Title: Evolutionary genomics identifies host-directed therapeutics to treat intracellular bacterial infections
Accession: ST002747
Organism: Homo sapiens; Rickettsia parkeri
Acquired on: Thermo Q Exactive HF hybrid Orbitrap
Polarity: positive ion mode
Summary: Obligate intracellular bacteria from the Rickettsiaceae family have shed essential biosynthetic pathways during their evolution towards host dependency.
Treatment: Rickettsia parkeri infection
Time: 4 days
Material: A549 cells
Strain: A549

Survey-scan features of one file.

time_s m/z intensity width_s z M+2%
254 675.2081 9.6e5 4 - -
254 1377.0422 2.7e6 3 1 42
254 828.6105 2.2e6 9 1 -
255 778.5946 5.5e6 4 1 17
255 674.5342 1.6e6 3 - -
255 392.2278 1.5e6 92 - -
255 676.6010 1.4e6 3 - -
255 733.5970 1.3e6 4 1 -
255 808.5842 1.2e6 7 1 -
255 824.5797 9.2e5 22 - -
255 1350.0792 1.0e7 3 1 35
255 1403.0579 5.7e6 3 1 39
255 301.7935 4.4e6 3 - -
255 311.2577 3.0e6 8 1 -
255 675.8647 2.1e6 3 - -
255 786.5700 1.7e6 10 - -
255 1422.0516 1.6e6 3 1 59
255 713.4984 1.1e6 3 - -
255 838.6318 1.1e6 3 1 -
256 592.4340 2.5e6 4 1 -
256 663.5149 2.1e6 8 - -
256 1444.0345 1.3e6 4 1 68
256 708.5535 9.8e5 6 - -
256 566.4182 6.7e6 4 1 8
256 765.5475 6.5e6 8 - -
256 790.6310 4.8e6 4 - -
256 1523.0887 1.3e6 2 - -
256 751.5085 1.2e6 12 - -
256 520.5087 1.0e6 14 - -
256 650.5122 1.0e6 3 - -
257 864.5745 9.8e6 4 1 22
257 301.7884 1.9e6 2 - -
257 828.5540 1.8e6 3 1 -
257 847.5474 1.1e6 6 1 -
258 784.5850 2.7e6 4 1 -
258 750.5056 2.4e6 13 - -
258 769.4986 1.2e6 4 - -
258 879.5726 9.0e5 3 - -
258 850.5442 6.2e6 3 1 16
258 573.4877 2.4e6 4 - -
258 760.5855 1.6e6 5 1 -
258 942.5813 9.2e5 2 - -
258 747.5160 4.6e6 7 1 -
258 900.5590 3.9e6 6 1 -
258 826.5937 1.9e6 6 1 -
258 758.5698 1.8e6 5 1 -
258 888.5738 1.8e6 5 1 -
258 833.5179 1.5e6 4 1 -
259 700.4897 1.1e7 4 - -
259 736.4912 4.7e6 4 1 23
259 1456.0299 3.1e6 3 1 -
259 1425.0134 1.9e6 3 1 -
259 677.4894 1.7e6 3 - -
259 1394.0222 1.6e6 4 1 -
259 1454.0779 1.6e6 3 - -
259 722.5407 1.4e6 6 - -
259 841.5783 1.3e6 6 - -
259 779.6288 1.2e6 3 - -
259 1448.0689 1.1e6 3 - -
260 1406.0210 8.3e6 3 1 -
260 1429.0757 3.7e6 3 1 -
260 1455.0862 2.7e6 4 - -
260 1482.1167 2.0e6 2 1 -
260 678.8436 1.6e6 3 - -
260 1479.0882 1.4e6 2 1 -
260 686.4746 2.1e6 9 1 -
261 1402.1130 8.2e6 3 1 33
261 736.5580 4.5e6 5 1 -
261 688.5263 3.9e6 13 1 -
261 678.1853 2.2e6 4 - -
261 765.6120 1.4e6 4 - -
261 365.3048 1.4e6 8 - -
261 723.5415 1.1e7 4 1 8
261 301.7924 4.4e6 5 - -
261 758.4970 3.2e6 11 1 -
261 701.2227 2.1e6 4 - -
261 824.5797 1.6e6 3 - -
262 1451.0293 1.3e6 5 1 -
262 700.5259 1.2e6 10 - -
262 1482.0482 2.6e6 3 1 -
262 662.5118 2.1e6 3 - -
262 649.5180 1.1e6 2 - -
262 1474.0835 1.1e6 2 - -
262 802.5944 4.6e6 4 1 -
262 1506.1071 1.3e6 2 - -
263 1382.0199 5.7e6 2 1 38
263 926.5739 5.6e6 4 1 21
263 650.5110 4.5e6 4 1 -
263 766.5420 2.5e6 10 1 -
263 808.5123 2.1e6 4 - -
263 429.3723 2.1e6 3 - -
263 801.6478 1.4e6 5 - -
263 448.3913 1.1e6 2 - -
263 430.3780 1.0e6 3 - -
263 814.5584 5.5e6 6 1 -
263 1405.0731 4.9e6 8 1 45
263 337.2733 3.7e6 5 1 -
263 776.5179 1.6e6 6 - -
263 817.5779 1.1e6 3 - -
263 436.2542 9.7e5 77 - -
